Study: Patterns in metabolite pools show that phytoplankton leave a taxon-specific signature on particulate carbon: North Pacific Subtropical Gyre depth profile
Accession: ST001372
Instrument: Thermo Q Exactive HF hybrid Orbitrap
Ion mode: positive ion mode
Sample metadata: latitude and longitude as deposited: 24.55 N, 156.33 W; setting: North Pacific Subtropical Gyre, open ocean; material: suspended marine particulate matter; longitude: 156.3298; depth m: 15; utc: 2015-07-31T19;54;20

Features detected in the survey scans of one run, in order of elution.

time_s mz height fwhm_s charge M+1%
239 171.006 6.4e4 26 - -
239 153.055 5.1e4 5 - -
241 320.171 2.8e5 3 1 15
241 342.153 1.4e5 3 1 16
243 329.150 1.5e5 3 1 23
244 279.171 5.3e5 4 1 14
244 120.081 5.0e4 5 - -
244 145.050 1.9e5 2 - -
244 111.044 1.8e5 2 - -
244 304.166 1.1e5 4 1 20
244 115.039 1.1e5 2 - -
244 129.055 1.1e5 2 - -
246 287.149 1.5e5 5 - -
246 494.214 5.3e4 3 - -
246 350.218 1.5e5 5 1 19
246 327.142 5.1e4 4 - -
246 246.113 5.0e4 2 - -
246 326.177 5.3e4 3 - -
248 113.024 2.5e5 1 - -
248 328.721 1.1e5 4 2 36
248 476.308 2.1e5 3 1 19
248 459.281 6.3e4 3 - -
248 349.171 5.8e4 3 - -
249 343.137 1.0e5 4 - -
249 520.278 5.5e4 4 - -
250 416.722 1.2e5 2 2 39
250 257.136 5.6e4 6 - -
252 320.724 4.7e5 3 2 33
252 461.566 6.5e4 4 3 76
252 111.045 5.6e5 1 - -
252 109.029 3.2e5 1 - -
252 145.050 2.3e5 1 - -
252 129.055 1.9e5 1 - -
252 115.039 1.6e5 1 - -
252 99.045 1.6e5 1 - -
252 143.034 1.1e5 4 - -
252 126.055 7.0e4 2 - -
252 349.703 5.5e4 2 - -
253 394.234 5.8e4 4 - -
253 111.021 3.0e5 14 - -
254 231.567 5.4e4 2 - -
255 405.136 2.0e5 2 1 16
255 252.080 1.7e5 2 2 18
255 377.146 1.6e5 2 - -
255 384.162 1.4e5 2 - -
255 382.150 1.4e5 2 - -
255 299.168 8.1e4 4 - -
255 465.232 5.2e5 3 1 16
255 443.249 5.0e5 2 1 19
255 488.308 3.7e5 2 1 24
255 216.095 8.2e4 34 - -
255 332.693 5.6e4 2 - -
256 141.047 7.2e5 1 1 15
256 123.056 5.9e5 1 - -
256 113.060 5.3e5 1 - -
256 126.055 4.7e5 1 - -
256 110.061 3.5e5 1 - -
256 113.024 3.0e5 2 - -
256 130.087 2.9e5 1 - -
256 96.045 2.4e5 1 - -
256 98.061 2.0e5 1 - -
256 101.060 2.0e5 1 - -
256 153.055 1.8e5 2 - -
256 112.076 1.5e5 1 - -
256 128.071 1.4e5 1 - -
256 112.040 1.4e5 1 - -
256 186.076 1.2e5 2 - -
256 143.071 1.1e5 1 - -
256 132.102 9.5e4 2 - -
256 144.066 8.9e4 2 - -
256 125.060 8.9e4 2 - -
256 97.029 8.2e4 2 - -
256 142.086 7.0e4 1 - -
256 138.055 6.5e4 1 - -
256 158.081 6.1e4 3 - -
256 388.211 6.1e4 3 2 42
258 458.243 5.4e4 4 2 39
259 183.989 6.5e4 55 - -
261 111.021 2.9e5 3 - -
261 370.208 1.3e5 3 1 15
261 474.256 7.1e4 2 - -
261 371.132 5.2e4 3 - -
262 171.102 5.3e4 6 - -
262 433.169 6.5e4 6 - -
263 496.223 1.3e5 3 2 46
263 428.214 1.2e5 4 - -
264 127.039 7.5e5 1 - -
264 141.047 3.9e5 1 1 9
264 145.050 2.3e5 1 - -
264 111.044 1.3e5 1 - -
264 129.055 1.1e5 2 - -
264 344.255 8.7e4 4 - -
264 109.029 7.3e4 1 - -
265 447.184 7.8e4 3 - -
266 166.036 6.2e4 5 - -
266 280.195 7.4e4 3 2 37
266 260.129 3.7e5 3 1 13
267 623.824 1.0e5 3 2 69
268 348.156 1.5e5 3 1 19
269 143.040 1.6e5 345 - -
269 288.182 5.3e4 4 - -
269 520.334 1.2e5 3 1 25
269 230.175 5.0e4 4 - -
270 202.144 5.0e4 4 - -
270 145.050 1.8e5 3 - -
270 113.024 1.7e5 2 - -
270 167.107 1.7e5 5 - -
270 111.044 1.6e5 1 - -
270 129.055 1.6e5 1 - -
270 109.029 1.2e5 1 - -
270 115.039 1.2e5 3 - -
270 185.118 1.0e5 4 - -
270 143.034 8.9e4 2 - -
270 126.055 6.7e4 3 - -
270 566.779 5.8e4 2 2 52
271 141.047 2.2e5 4 - -
271 606.315 6.0e4 3 - -
272 456.164 1.4e5 2 1 25
272 252.665 6.5e4 3 - -
273 422.239 9.9e4 4 1 25
273 359.171 7.7e4 4 - -
273 111.021 3.0e5 12 - -
274 372.724 6.0e4 2 2 35
274 614.823 5.1e4 2 2 67
275 169.977 5.2e5 432 - -
275 99.045 5.1e5 3 1 6
275 111.021 3.1e5 2 - -
275 382.208 8.4e4 2 1 27
276 171.993 4.9e5 244 1 4
276 180.054 1.6e5 3 2 14
276 303.144 1.2e5 3 - -
276 216.097 8.3e4 29 - -
276 364.197 7.9e4 3 - -
276 396.224 8.8e4 2 1 34
276 424.255 5.1e4 2 - -
276 156.991 1.7e5 127 - -
276 401.179 1.1e5 3 - -
277 359.208 1.0e5 3 - -
277 344.255 8.6e4 7 - -
278 340.197 1.3e5 3 1 16
278 345.153 1.1e5 2 - -
278 342.524 6.7e4 4 3 54
278 123.046 5.6e4 27 - -
279 366.203 9.2e4 3 1 34
279 127.039 6.1e5 1 - -
279 141.047 2.3e5 2 - -
279 145.050 1.5e5 2 - -
279 129.055 5.3e4 3 - -
280 447.247 2.1e5 3 2 42
280 336.192 9.8e4 3 1 18
281 197.993 5.7e4 271 - -
281 450.264 5.4e4 3 2 49
281 166.032 4.9e4 3 - -
282 111.021 2.9e5 3 - -
282 234.093 1.7e5 2 2 24
282 467.180 6.2e4 3 - -
282 403.730 1.6e5 3 2 39
282 488.271 1.6e5 3 1 24
283 493.227 5.2e4 3 - -
283 390.249 5.7e4 3 - -
284 127.039 5.5e5 1 - -
284 231.117 1.1e5 2 - -
284 145.050 8.4e4 1 - -
284 111.045 7.9e4 1 - -
284 129.055 5.3e4 2 - -
284 429.703 7.1e4 3 - -
284 350.208 6.5e4 7 - -
284 364.224 5.9e4 3 - -
285 439.249 1.1e5 3 2 43
285 197.118 3.1e5 4 1 12
285 130.159 7.6e4 11 - -
285 485.723 7.4e4 3 2 53
286 111.021 2.7e5 5 - -
286 564.360 7.3e4 3 1 32
286 166.080 5.4e4 3 - -
287 322.211 5.2e4 3 - -
289 111.021 2.9e5 3 - -
289 389.857 2.8e5 3 3 60
289 480.601 6.9e4 3 3 65
290 141.047 1.8e5 4 - -
291 111.021 2.7e5 1 - -
291 442.229 2.1e5 3 1 14
291 447.184 1.5e5 3 1 19
291 407.192 7.0e4 2 - -
291 470.260 6.2e4 2 - -
291 295.179 3.0e5 3 2 28
291 336.192 7.4e4 3 - -
292 485.238 7.5e4 3 2 61
292 303.176 6.0e4 3 - -
292 198.149 1.1e5 3 - -
293 260.222 1.1e5 3 1 14
293 135.097 2.0e5 1 - -
293 111.021 2.7e5 2 - -
294 134.090 3.8e5 1 - -
294 127.039 7.5e5 1 - -
294 111.044 1.6e5 1 - -
294 129.055 9.5e4 2 - -
294 215.164 7.9e4 11 - -
294 216.096 7.5e4 32 - -
294 115.039 7.0e4 2 - -
